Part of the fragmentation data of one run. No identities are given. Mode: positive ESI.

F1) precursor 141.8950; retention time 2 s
102.0137 : 999
128.0639 : 308
107.9848 : 246
100.9572 : 242
103.9560 : 241
66.9455 : 194
109.0076 : 180
62.9863 : 157
65.9439 : 150
104.9100 : 150
60.9907 : 145
82.0173 : 145
101.0380 : 132
111.0931 : 132

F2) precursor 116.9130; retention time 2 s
102.0133 : 999
115.0490 : 915
102.0215 : 556

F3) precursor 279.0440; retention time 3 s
201.0465 : 999
161.9167 : 228
193.9333 : 187
168.0392 : 82
168.9327 : 81
233.9033 : 78
189.9155 : 70
199.8717 : 70
197.0158 : 68
263.2435 : 61
241.8776 : 58
143.8598 : 48
241.0511 : 41
67.0532 : 40
174.0562 : 40
211.9336 : 40
201.2279 : 39
225.1480 : 39
214.9218 : 38
243.0765 : 37

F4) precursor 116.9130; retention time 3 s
102.0140 : 999

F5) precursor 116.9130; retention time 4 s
58.0688 : 999
102.0176 : 845
60.9881 : 403
104.0665 : 274
102.0093 : 251

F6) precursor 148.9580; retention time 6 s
130.0063 : 999
88.9835 : 503
78.9978 : 371
109.9714 : 265
121.0308 : 219
86.0161 : 216
131.0205 : 139
132.0489 : 132
122.0225 : 103
132.0595 : 88
60.9853 : 82
121.0645 : 69
93.0292 : 67
61.0085 : 56
102.0179 : 46
105.9772 : 46
121.0226 : 46
109.0675 : 40

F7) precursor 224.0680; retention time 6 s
97.9689 : 999
93.0686 : 928
141.9556 : 619
207.0301 : 549
165.0538 : 532
121.0662 : 493
183.9311 : 428
137.9651 : 362
209.0086 : 311
141.9316 : 302
100.9303 : 283
124.8896 : 212
96.9717 : 196
167.0768 : 191
141.0021 : 187
208.0249 : 187
142.9082 : 187
204.9495 : 183
183.9973 : 179
207.0618 : 174
183.0588 : 174
142.9541 : 171

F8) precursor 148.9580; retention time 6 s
130.0079 : 999
78.9986 : 841
121.0275 : 615
86.0190 : 348
131.0105 : 240
88.9820 : 223
102.0174 : 164
147.0241 : 99
123.0069 : 76
97.0076 : 71
79.0328 : 64
94.0375 : 62
122.0258 : 62
132.0853 : 62
60.9870 : 59
90.9870 : 59
93.0345 : 56
122.0720 : 54
133.0598 : 50
93.0632 : 48
105.0333 : 42
72.9863 : 40

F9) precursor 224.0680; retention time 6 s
97.9685 : 999
165.0516 : 435
137.9646 : 372
138.9663 : 290
93.0682 : 286
207.0292 : 261
114.9527 : 231
141.9341 : 231
100.9335 : 170
193.9900 : 161
140.9548 : 158
165.0167 : 136
142.9095 : 133
187.0183 : 128
209.0396 : 122
133.9228 : 117
141.9536 : 116
207.9949 : 111
145.9306 : 109
136.9317 : 108
85.1044 : 100
185.9373 : 100

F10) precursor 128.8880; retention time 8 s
128.0634 : 999
129.0674 : 88
128.1081 : 73

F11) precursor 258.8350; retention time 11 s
188.8982 : 999
150.9868 : 907
111.0848 : 894
132.9700 : 697
225.0765 : 663
99.0445 : 657
174.0005 : 601
115.9498 : 592
214.9844 : 539
201.0367 : 526
161.0949 : 473
243.0485 : 473
225.0609 : 428
176.9707 : 421
184.9718 : 408
173.9879 : 401
217.9605 : 394
185.0433 : 368
135.0770 : 355
175.0008 : 355
218.1352 : 355
200.1503 : 340

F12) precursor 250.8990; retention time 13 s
160.9632 : 999
193.9082 : 537
204.9519 : 477
126.9957 : 416
193.9672 : 412
173.1127 : 363
192.9822 : 363
193.0040 : 314
190.9469 : 260
148.9062 : 257
166.9213 : 249
191.0128 : 244
166.9684 : 217
102.0005 : 216
116.9620 : 201
215.0278 : 190
205.0627 : 184
130.0772 : 174
222.9550 : 174
236.1689 : 168
78.9970 : 163
98.9855 : 162

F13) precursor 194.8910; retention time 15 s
158.0010 : 999
116.9765 : 720
112.9884 : 566
106.9920 : 523
108.1353 : 497
155.0293 : 313
170.0577 : 253
169.8870 : 244
153.8379 : 193
83.0781 : 180
97.9160 : 176
190.1829 : 167
75.9855 : 144
127.9776 : 141
71.0826 : 137
83.0575 : 133

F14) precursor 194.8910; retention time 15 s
116.9775 : 999
158.0043 : 466
106.9892 : 318
178.0120 : 231
155.9845 : 181
111.9820 : 136
112.9801 : 134
97.9751 : 126
157.0102 : 114
113.9644 : 107
155.0295 : 97
132.9617 : 97
133.0819 : 94
92.9633 : 89
122.9981 : 87
148.0114 : 87
95.9744 : 84
111.9331 : 84
106.9975 : 77
142.9785 : 69
179.1084 : 62
77.0414 : 57

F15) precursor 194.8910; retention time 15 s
116.9750 : 999
106.9914 : 367
176.9494 : 315
111.9370 : 247
155.0265 : 213
152.9571 : 210
158.0028 : 203
139.0476 : 115
60.9879 : 78
72.9883 : 78
131.0071 : 76
138.9546 : 75
111.9831 : 73
149.0272 : 71
125.9674 : 66
105.0779 : 64
141.0502 : 64
114.9487 : 58
136.0888 : 56
152.1471 : 56
91.0496 : 54
138.0689 : 44

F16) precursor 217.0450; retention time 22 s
128.0147 : 999
183.0261 : 529
114.9835 : 470
138.1130 : 443
50.9849 : 275
168.9617 : 243
92.9761 : 227
129.0152 : 216
137.0621 : 204
72.9896 : 200
201.0385 : 199
149.0033 : 194
133.9263 : 187
185.9018 : 178
71.9810 : 173

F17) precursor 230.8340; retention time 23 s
172.9331 : 999
174.9706 : 798
171.0012 : 722
183.0332 : 581
152.0416 : 521
169.0156 : 478
67.9768 : 434
192.9357 : 396
150.9038 : 337
201.8573 : 326
110.1004 : 315
175.1608 : 315
192.9782 : 310
97.9606 : 293
114.9961 : 288
185.0373 : 288
146.9795 : 279
120.9451 : 277
163.0867 : 271
205.7709 : 271
63.0113 : 239
143.0343 : 233

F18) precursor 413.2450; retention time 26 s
301.1475 : 999
302.1467 : 795
90.9780 : 447
325.1939 : 300
203.0703 : 289
367.0055 : 279
308.8471 : 263
321.0146 : 258
370.2191 : 237
164.0270 : 179
375.0682 : 179
355.2404 : 158
346.9038 : 142
230.8941 : 141
325.9458 : 131
342.7967 : 131
346.1157 : 126
218.9531 : 121
302.1299 : 120
356.9783 : 116
328.9597 : 110
333.0482 : 110

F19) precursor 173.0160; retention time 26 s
116.9766 : 999
106.9928 : 663
72.9869 : 310
158.0037 : 286
78.9977 : 166
158.0704 : 118
114.0160 : 63
116.0288 : 32
156.1385 : 32
113.0581 : 29
114.0223 : 27
88.9807 : 26
129.0686 : 25
120.0539 : 20
147.1209 : 20

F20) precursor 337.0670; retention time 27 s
161.9220 : 999
296.1637 : 472
248.9058 : 398
300.8545 : 365
164.8770 : 344
205.0915 : 304
335.2646 : 290
212.8330 : 270
300.0009 : 270
225.8838 : 263
320.9977 : 262
276.9207 : 250
257.1275 : 243
254.8614 : 241
299.1776 : 236
295.1656 : 230
273.0027 : 223
231.0977 : 216
280.9919 : 216
219.8556 : 209
300.8734 : 196
249.8736 : 195

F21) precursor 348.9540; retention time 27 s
310.1985 : 999
309.1490 : 919
284.0609 : 909
225.0245 : 700
282.1495 : 574
263.8698 : 551
262.8636 : 494
285.1676 : 448
219.8527 : 436
272.9873 : 436
309.2043 : 413
199.0031 : 402
129.0652 : 390
224.0864 : 379
289.8685 : 379
168.8611 : 368
310.9397 : 356
292.8806 : 344
288.9260 : 310
311.2224 : 310
247.0439 : 299
269.0827 : 299

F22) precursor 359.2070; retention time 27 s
359.2029 : 999
276.8914 : 970
323.1284 : 897
303.8767 : 835
258.8628 : 700
318.0878 : 516
317.1845 : 500
312.3071 : 479
328.1040 : 454
290.9720 : 442
342.9818 : 442
260.8333 : 430
274.9824 : 430
219.0129 : 418
244.8865 : 418
313.2036 : 405
239.9227 : 368
344.8730 : 368
157.9302 : 356
286.8759 : 356
320.0442 : 356
182.8833 : 344

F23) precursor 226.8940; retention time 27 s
157.0113 : 999
168.9344 : 952
101.9430 : 539
143.0829 : 453
185.0429 : 352
193.0120 : 352
145.9279 : 280
189.9276 : 280
194.9494 : 273
186.9566 : 266
223.1487 : 237
97.9682 : 230
124.9567 : 230
186.0590 : 230
170.0694 : 201
164.9844 : 194
181.1064 : 180
187.0701 : 180
190.9358 : 180
70.9589 : 172
140.9507 : 172
93.0454 : 151

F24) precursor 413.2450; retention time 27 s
245.9139 : 999
396.2756 : 506
334.8352 : 422
291.3249 : 372
326.9635 : 286
188.9080 : 280
306.8213 : 256
332.0535 : 238
370.9775 : 207
195.0654 : 177
265.1033 : 177
266.0247 : 177
373.2464 : 177
315.8294 : 171
282.8305 : 164
289.3430 : 164
301.8753 : 164
220.0937 : 158
280.8417 : 158
353.8483 : 158
294.9030 : 146
309.8905 : 146

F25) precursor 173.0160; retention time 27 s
116.9771 : 999
106.9927 : 516
158.0031 : 407
78.9968 : 232
72.9883 : 210
96.9592 : 53
132.9916 : 45
86.0183 : 44
151.0490 : 40
88.9842 : 39
105.0665 : 34
104.9927 : 30
148.0539 : 30
89.9436 : 23
107.0597 : 22
126.9060 : 22
155.0878 : 21
70.0244 : 20

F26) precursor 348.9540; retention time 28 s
102.0994 : 999
282.1532 : 545
310.9338 : 428
331.1810 : 311
210.0238 : 279
305.1332 : 279
188.9038 : 234
291.9318 : 234
175.8762 : 227
201.0773 : 227
212.0734 : 221
234.8585 : 214
330.2138 : 214
242.8674 : 208
253.0136 : 208
260.9178 : 199
285.1107 : 188
333.1693 : 188
226.8973 : 182
274.8402 : 182
160.9917 : 169
254.9693 : 169

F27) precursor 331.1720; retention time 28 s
254.8659 : 999
271.1617 : 596
271.9292 : 409
98.9857 : 319
272.8789 : 294
275.9241 : 292
297.1120 : 282
159.0513 : 250
186.8660 : 239
248.8635 : 239
67.9415 : 228
274.9198 : 223
217.8570 : 216
173.8672 : 207
265.0085 : 191
271.1432 : 183
248.9001 : 181
249.0240 : 181
157.0349 : 175
172.8548 : 175
164.8687 : 174
255.8582 : 170

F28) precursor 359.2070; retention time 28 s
288.3608 : 999
217.0319 : 705
244.9329 : 595
340.2410 : 559
255.8703 : 541
210.8724 : 487
254.9370 : 478
281.2112 : 478
178.1249 : 467
315.1681 : 436
245.0917 : 393
320.8604 : 372
230.9169 : 361
259.9521 : 361
299.0333 : 361
325.1704 : 361
255.8879 : 332
243.8840 : 329
316.9055 : 329
288.9615 : 319
297.1644 : 319
189.0232 : 297

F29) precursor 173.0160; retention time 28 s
116.9775 : 999
106.9931 : 599
158.0059 : 332
78.9975 : 167
72.9858 : 167
163.1473 : 115
117.0555 : 106
88.9801 : 92
157.9928 : 92
130.0137 : 40
129.0735 : 38
63.0017 : 35
71.9290 : 34
107.0930 : 32
113.9664 : 32
131.0009 : 30
132.0754 : 28
158.0526 : 28
112.9586 : 26
125.0061 : 25
95.0174 : 25
83.0490 : 23

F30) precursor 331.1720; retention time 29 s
254.8650 : 999
145.8604 : 317
164.8728 : 289
205.0160 : 289
271.1493 : 285
293.0090 : 285
157.8755 : 274
98.9864 : 218
286.0148 : 218
254.8483 : 215
315.1764 : 215
290.9374 : 204
158.8679 : 183
250.8519 : 180
250.8623 : 167
315.9493 : 165
313.2055 : 151
210.8764 : 148
192.8729 : 137
251.0406 : 134
275.9522 : 130
316.9483 : 127

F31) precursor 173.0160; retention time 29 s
116.9773 : 999
158.0019 : 393
106.9895 : 353
132.9845 : 133
72.9891 : 107
79.0020 : 97
104.9946 : 93
60.9856 : 91
78.9947 : 71
130.9666 : 42
88.9840 : 37
81.0527 : 31
70.9587 : 24
131.0081 : 24
71.9293 : 23
130.0815 : 23
138.9574 : 22
89.9449 : 21
104.0632 : 21
159.0222 : 21

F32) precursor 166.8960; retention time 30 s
128.9529 : 999
96.9584 : 524
96.9675 : 332
130.0094 : 264
124.9556 : 225
102.9818 : 221
149.0270 : 218
98.0948 : 210
142.1349 : 192
66.0855 : 177
126.9542 : 170
150.0773 : 170
94.9653 : 162
70.0804 : 155
129.9506 : 155
82.9554 : 151
150.1456 : 133
120.9254 : 129
151.0273 : 118

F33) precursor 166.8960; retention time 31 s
96.9615 : 999
128.9503 : 201
149.0318 : 143
124.0252 : 140
79.0030 : 126
150.0268 : 102
98.9571 : 95
108.0425 : 95
109.9512 : 95
126.9512 : 95
126.0258 : 92
131.0092 : 92
111.9844 : 82
130.0089 : 79
133.0137 : 74
124.9520 : 72
80.9365 : 68
121.0247 : 68
150.0891 : 68
139.0587 : 65
97.9606 : 61
130.0013 : 61

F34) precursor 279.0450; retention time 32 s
201.0472 : 999
99.9638 : 119
202.0496 : 113
193.9295 : 101
151.9383 : 99
94.8910 : 90
246.2261 : 71
223.0569 : 70
100.0487 : 67
188.9132 : 58
217.0546 : 58
221.0363 : 52
163.9507 : 51
68.9079 : 49
192.8891 : 48

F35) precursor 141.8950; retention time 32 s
102.0145 : 999
124.9225 : 224
82.9433 : 92
120.0219 : 69
123.9700 : 69
60.9855 : 60
98.9585 : 60
103.9527 : 47
108.9345 : 37
106.9144 : 36
108.9258 : 36
102.9118 : 34
102.9472 : 34
102.1074 : 31
139.9853 : 28

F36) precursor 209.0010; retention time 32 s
117.0128 : 999
135.0238 : 939
173.0386 : 868
105.0108 : 536
143.0255 : 473
161.0391 : 387
116.9763 : 272
166.9626 : 212
131.0298 : 200
128.9620 : 198
161.1794 : 161
145.0048 : 152
150.9628 : 143
99.0032 : 119
128.9444 : 118
116.9630 : 117
113.0195 : 110
160.9755 : 104
133.0073 : 102
156.9744 : 102
122.9687 : 102
169.0472 : 96

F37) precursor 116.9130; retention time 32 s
102.0144 : 999
61.0093 : 110

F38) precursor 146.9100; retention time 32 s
130.0077 : 999
78.9958 : 689
86.0197 : 296
88.9828 : 254
128.9458 : 196
96.9603 : 169
105.0307 : 157
131.9489 : 110
93.0348 : 91
102.0126 : 72
104.9573 : 61
90.9202 : 55
132.0045 : 52
87.0234 : 47
119.1292 : 47
121.0221 : 47
121.0355 : 39
89.9825 : 37

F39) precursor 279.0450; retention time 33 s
201.0464 : 999
193.9307 : 417
236.9252 : 216
213.8863 : 213
238.0006 : 155
213.0655 : 141
219.0603 : 136
161.9167 : 127
202.0535 : 103
146.9856 : 98
142.9141 : 79
172.8613 : 77
199.0332 : 75
173.0395 : 73
222.0393 : 70
246.9189 : 68
267.0026 : 66
160.9131 : 64
186.9648 : 61
225.1605 : 61
149.0318 : 59
189.9170 : 59

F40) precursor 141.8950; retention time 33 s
102.0171 : 999
108.9266 : 317
100.9560 : 287
103.0155 : 174
103.9555 : 161
103.0035 : 155
124.9232 : 155
111.0537 : 138
99.9536 : 96
102.9524 : 96
99.9653 : 94
91.0581 : 84
127.0535 : 78
120.0250 : 77
130.0746 : 75
124.9148 : 53

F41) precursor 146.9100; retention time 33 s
130.0081 : 999
78.9960 : 512
121.0349 : 197
88.9813 : 184
127.0559 : 184
102.0110 : 177
105.9539 : 144
130.9990 : 112
105.0360 : 98
103.0491 : 98
64.9274 : 82

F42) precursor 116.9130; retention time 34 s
58.0323 : 999
90.0416 : 999
115.0530 : 593
91.0510 : 482
105.0718 : 468
102.0061 : 437

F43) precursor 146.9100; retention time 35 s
130.0093 : 999
105.0416 : 561
78.9985 : 484
86.0176 : 423
88.9811 : 260
102.0104 : 228
103.0538 : 146
131.0485 : 130
107.0517 : 122
131.0061 : 110
105.9553 : 61
132.9977 : 57
60.9860 : 51

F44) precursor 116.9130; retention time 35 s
112.9264 : 999
115.0538 : 282

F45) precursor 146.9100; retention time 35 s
130.0094 : 999
88.9824 : 316
77.0385 : 117
119.0953 : 85
79.0023 : 82
75.0038 : 57
91.0607 : 51
106.9475 : 45
132.0397 : 42
78.9937 : 42
131.0078 : 31
89.0632 : 29
130.0431 : 28

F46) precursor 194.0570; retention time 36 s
135.0461 : 999
113.9639 : 806
163.0362 : 591
134.9189 : 467
73.9407 : 437
154.9822 : 377
72.9408 : 312
107.0507 : 305
155.9807 : 271
108.9765 : 218
124.9712 : 215
158.1697 : 195
107.1070 : 171
60.0244 : 144
141.0267 : 128
111.9406 : 124

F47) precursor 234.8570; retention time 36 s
194.9540 : 999
197.0402 : 760
150.9651 : 477
192.9768 : 397
166.9313 : 298
194.9857 : 290
193.9299 : 264
189.0238 : 239
195.9356 : 218
124.9923 : 202
194.9363 : 192
166.9598 : 184
123.0852 : 180
141.0029 : 163
179.1104 : 162
169.0411 : 154
145.1060 : 151
201.0453 : 151
189.9136 : 145
133.0703 : 143
98.0190 : 136
145.0214 : 136

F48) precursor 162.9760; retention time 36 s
133.0309 : 999
75.0064 : 541
144.0273 : 339
130.0105 : 333
135.0448 : 330
102.9977 : 271
100.0387 : 250
121.0071 : 184
143.0047 : 161
90.9928 : 141
93.0598 : 131
118.0577 : 124
145.0293 : 119
51.0379 : 109
86.0193 : 107
114.0114 : 101
139.1271 : 101
135.0359 : 95
111.0286 : 89
124.9632 : 87
104.9950 : 83
77.0378 : 77

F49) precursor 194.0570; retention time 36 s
135.0451 : 999
113.9644 : 872
163.0422 : 675
72.9384 : 633
111.9868 : 380
126.9831 : 347
124.9691 : 342
164.0409 : 333
107.0513 : 318
108.9808 : 290
73.9368 : 202
154.9791 : 197
124.1172 : 192
155.9770 : 164
111.9350 : 159
153.9946 : 155
168.0524 : 155
132.9933 : 150
133.0264 : 150
138.0631 : 150
77.9687 : 145
180.1333 : 145

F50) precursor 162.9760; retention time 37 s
88.9830 : 999
144.0262 : 929
133.0265 : 650
77.0395 : 571
135.0490 : 568
107.0487 : 462
130.0039 : 342
103.0009 : 305
93.0131 : 297
78.9978 : 290
124.9547 : 266
130.0155 : 260
86.0125 : 243
148.0135 : 227
135.0388 : 214
124.0887 : 203
144.0174 : 200
121.0064 : 196
138.0582 : 188
104.0042 : 172
115.0349 : 141
119.0516 : 141

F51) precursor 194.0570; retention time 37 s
135.0462 : 999
163.0392 : 553
113.9671 : 464
176.9578 : 448
107.0521 : 354
97.9719 : 314
155.9850 : 307
108.9774 : 251
135.0547 : 242
72.9365 : 210
124.0820 : 176
114.9658 : 126
161.0380 : 121
119.0184 : 119
157.0012 : 116
103.0171 : 110
72.9933 : 103
170.9686 : 103
167.0772 : 100
141.9622 : 97
138.0678 : 91
163.0540 : 86

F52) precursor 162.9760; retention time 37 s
133.0224 : 999
88.9826 : 878
107.0648 : 556
144.0243 : 502
78.9949 : 397
130.0118 : 363
109.0977 : 354
102.9910 : 279
130.0011 : 236
135.0493 : 228
77.0368 : 225
124.9562 : 221
106.9953 : 215
145.0810 : 202
140.9874 : 196
83.9274 : 190
78.0385 : 189
149.0390 : 164
122.0830 : 158
105.0367 : 133
111.0221 : 126
146.0262 : 120

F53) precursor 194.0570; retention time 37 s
163.0417 : 999
113.9654 : 982
98.9769 : 457
135.0428 : 428
126.9829 : 373
155.0307 : 339
111.9797 : 236
172.0563 : 220
72.9388 : 208
84.9897 : 198
152.9669 : 191
108.9771 : 152
110.9708 : 148
127.9978 : 140
157.0108 : 131
149.0526 : 130
147.0816 : 110
91.0536 : 106
154.9883 : 106
122.9718 : 102
135.0040 : 102
179.0584 : 102

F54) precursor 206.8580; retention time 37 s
166.9592 : 999
160.9890 : 314
164.9821 : 298
138.9681 : 269
116.9802 : 235
123.9653 : 194
122.1027 : 185
126.9429 : 171
190.9715 : 166
191.1210 : 153
173.1335 : 152
129.0750 : 150
100.9688 : 143
189.1311 : 129
167.9924 : 125
84.9596 : 120
109.0703 : 120
161.0889 : 120
179.0711 : 120
167.9560 : 116
118.0014 : 109
122.9723 : 106

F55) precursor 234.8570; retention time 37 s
194.9552 : 999
150.9650 : 422
129.0489 : 328
164.9756 : 254
187.0206 : 250
136.1253 : 221
193.9253 : 221
179.1137 : 217
148.9787 : 205
81.0722 : 186
204.0901 : 172
155.9493 : 168
156.9740 : 168
109.1081 : 143
98.0198 : 139
111.9854 : 135
160.9973 : 135
149.0955 : 131
220.1148 : 127
152.0757 : 123
199.0319 : 116
104.9955 : 115

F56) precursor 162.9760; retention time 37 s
121.0109 : 999
102.9971 : 908
78.9981 : 812
88.9803 : 681
105.0299 : 669
130.0131 : 648
83.9332 : 538
133.0271 : 494
144.0149 : 461
93.0121 : 397
60.9896 : 362
116.0261 : 329
135.0434 : 329
120.0271 : 318
124.9577 : 274
100.0367 : 241
136.0454 : 230
114.0120 : 219
134.0280 : 218
84.9592 : 208
92.9649 : 206
106.0654 : 206

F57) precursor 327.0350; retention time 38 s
246.8638 : 999
172.8603 : 592
312.2016 : 334
98.9872 : 305
202.8746 : 265
246.9476 : 144
251.0542 : 131
233.0274 : 126
248.8633 : 117
181.8755 : 106
247.8645 : 98
221.1166 : 93
161.1033 : 85
162.8818 : 84
257.1323 : 79
233.0417 : 73
244.9658 : 67
105.0325 : 61
161.0903 : 61
251.7446 : 58
323.8140 : 58
189.2277 : 56

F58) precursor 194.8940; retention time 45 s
116.9758 : 999
106.9921 : 745
158.0027 : 499
72.9881 : 319
72.9423 : 228
108.9763 : 226
139.9640 : 207
113.9634 : 171
114.9677 : 153
63.0024 : 81
154.9857 : 74
152.9595 : 72
149.0697 : 65
154.0864 : 62
78.9970 : 60
159.1198 : 50
72.9342 : 47
96.9628 : 46
126.9887 : 45
157.0047 : 45
67.9541 : 43
156.0273 : 40

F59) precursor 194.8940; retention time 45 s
116.9761 : 999
158.0043 : 305
108.9694 : 189
106.9917 : 157
72.9903 : 117
126.9837 : 74
113.9651 : 67
157.9602 : 61
151.1138 : 54
156.9795 : 50
72.9369 : 46
80.9456 : 44
108.9854 : 40
79.0001 : 36
154.9874 : 32
163.0383 : 32
118.9789 : 29
60.9847 : 27
155.0353 : 27
124.9742 : 26
152.9599 : 24
157.0104 : 24

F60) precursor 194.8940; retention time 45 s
116.9771 : 999
158.0024 : 384
106.9915 : 179
108.9581 : 158
155.0292 : 117
79.0001 : 99
113.9591 : 97
113.9666 : 94
126.9855 : 77
123.0422 : 64
176.0154 : 62
72.9359 : 45
157.0065 : 39
108.9803 : 39
165.0660 : 38
88.9796 : 37
132.9857 : 35
95.0509 : 35
133.0862 : 33
182.0672 : 33
109.9662 : 28
168.0892 : 27

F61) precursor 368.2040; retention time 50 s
327.0815 : 999
99.0277 : 639
355.0688 : 522
266.9983 : 397
328.0762 : 397
280.9734 : 378
266.8697 : 353
223.9739 : 344
96.9657 : 315
206.8663 : 290
274.7355 : 281
328.8962 : 281
356.9943 : 271
182.0966 : 261
282.8749 : 234
180.0137 : 228
261.9980 : 223
329.0960 : 218
250.8383 : 208
146.1326 : 203
312.7030 : 194
345.0551 : 194

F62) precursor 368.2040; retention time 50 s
327.0757 : 999
362.9804 : 899
280.9919 : 574
238.9681 : 490
266.9894 : 408
247.8954 : 401
174.1214 : 372
242.8287 : 360
285.1670 : 319
304.0032 : 291
270.8199 : 279
310.8820 : 279
327.0325 : 235
101.0614 : 223
292.8841 : 217
81.0689 : 211
350.1203 : 192
213.8078 : 186
225.1119 : 186
155.0017 : 180
265.8751 : 180
191.8340 : 174

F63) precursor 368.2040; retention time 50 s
327.0797 : 999
276.8863 : 307
328.0777 : 299
136.9338 : 172
298.3367 : 152
308.9436 : 130
355.7491 : 125
150.0380 : 122
321.1251 : 108
233.2084 : 105
222.8475 : 102
232.8697 : 100
283.1477 : 97
315.1228 : 94
249.9454 : 91
213.0587 : 89
229.1015 : 86
188.8957 : 83
240.9433 : 77
266.9966 : 77
109.9853 : 75
244.8858 : 75

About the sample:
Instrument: Xevo TQ MS
Study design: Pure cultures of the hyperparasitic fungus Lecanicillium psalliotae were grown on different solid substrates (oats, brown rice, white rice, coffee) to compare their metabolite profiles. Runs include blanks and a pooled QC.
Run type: blank
Dataset: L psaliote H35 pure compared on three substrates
